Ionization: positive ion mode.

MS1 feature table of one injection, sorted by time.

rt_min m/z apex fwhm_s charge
2.15 132.105 3.5e1 2 -
2.15 550.132 1.0e1 3 -
2.16 369.060 9.1e0 5 -
2.16 120.089 8.1e0 3 -
2.16 128.958 2.7e1 11 -
2.16 114.979 8.7e0 4 -
2.18 145.933 7.1e0 6 -
2.19 481.124 4.4e1 5 -
2.19 130.973 2.4e1 4 -
2.19 483.115 1.0e1 3 -
2.19 185.951 8.1e0 4 -
2.20 166.093 1.0e1 5 -
2.21 221.098 2.5e1 6 -
2.21 142.972 7.1e0 4 -
2.22 152.059 9.1e0 5 -
2.23 155.006 2.7e1 16 -
2.23 136.066 1.1e1 4 -
2.24 269.119 4.2e1 3 -
2.24 145.050 9.6e0 6 -
2.25 306.180 1.1e1 4 -
2.26 128.957 2.7e1 7 -
2.27 351.113 4.0e1 3 -
2.27 160.078 1.8e1 5 -
2.27 358.218 1.7e1 4 -
2.28 203.148 4.1e1 3 -
2.28 111.023 1.3e1 4 -
2.28 348.073 7.1e0 5 -
2.30 201.015 1.3e1 5 -
2.30 115.966 1.0e1 3 -
2.31 158.966 4.4e1 12 -
2.31 206.056 3.4e1 2 -
2.31 310.185 1.0e1 5 -
2.33 139.044 7.5e0 6 -
2.33 446.253 8.1e0 4 -
2.36 114.972 1.1e1 3 -
2.36 554.463 7.1e0 4 -
2.37 104.111 7.5e0 9 -
2.38 283.144 8.1e0 4 -
2.38 147.079 7.1e0 4 -
2.42 305.125 3.6e1 5 -
2.42 155.006 2.5e1 5 -
2.42 186.959 1.3e1 4 -
2.42 153.028 8.5e0 4 -
2.43 130.970 2.7e1 6 -
2.43 459.209 1.8e1 2 -
2.44 102.095 2.3e1 24 -
2.44 121.088 1.2e1 4 -
2.44 169.056 3.5e1 2 -
2.44 110.022 8.1e0 2 -
2.49 332.190 1.0e1 4 -
2.50 155.004 3.2e1 3 -
2.50 288.205 1.3e1 3 -
2.52 111.018 1.0e1 4 -
2.54 508.213 7.4e0 4 -
2.55 102.097 1.7e1 8 -
2.55 149.064 3.7e1 3 -
2.55 107.050 1.2e1 3 -
2.56 745.384 3.1e1 5 -
2.57 188.042 1.6e1 2 -
2.58 398.158 1.8e1 2 -
2.59 395.143 2.9e1 2 -
2.60 130.972 3.7e1 19 -
2.60 111.975 1.2e1 5 -
2.60 182.985 1.0e1 4 -
2.60 137.065 8.1e0 4 -
2.61 158.968 4.7e1 29 -
2.61 213.169 1.1e1 5 -
2.61 116.076 8.1e0 9 -
2.62 111.022 2.0e1 7 -
2.63 332.192 2.6e1 3 -
2.64 169.057 3.7e1 3 -
2.64 143.124 1.1e1 3 -
2.66 370.005 3.8e1 4 -
2.66 227.110 3.5e1 3 -
2.66 217.113 2.4e1 3 -
2.66 132.108 1.4e1 4 -
2.68 186.967 1.2e1 7 -
2.68 145.934 7.1e0 5 -
2.71 233.155 3.1e1 4 -
2.71 308.104 4.1e1 5 -
2.72 111.024 1.6e1 4 -
2.72 456.164 1.3e1 3 -
2.73 290.181 2.6e1 4 -
2.73 201.130 2.4e1 3 -
2.74 279.141 4.4e1 3 -
2.74 132.103 1.6e1 5 -
2.74 286.175 9.1e0 5 -
2.75 158.088 2.3e1 4 -
2.76 166.096 1.3e1 6 -
2.77 229.125 2.1e1 4 -
2.77 186.964 1.3e1 6 -
2.77 261.179 1.1e1 4 -
2.78 404.159 5.1e1 5 -
2.78 158.009 8.1e0 3 -
2.80 322.220 1.5e1 4 -
2.81 110.023 8.1e0 5 -
2.82 347.205 8.1e0 3 -
2.82 155.010 3.6e1 6 -
2.84 102.096 2.5e1 31 -
2.85 155.080 1.0e1 3 -
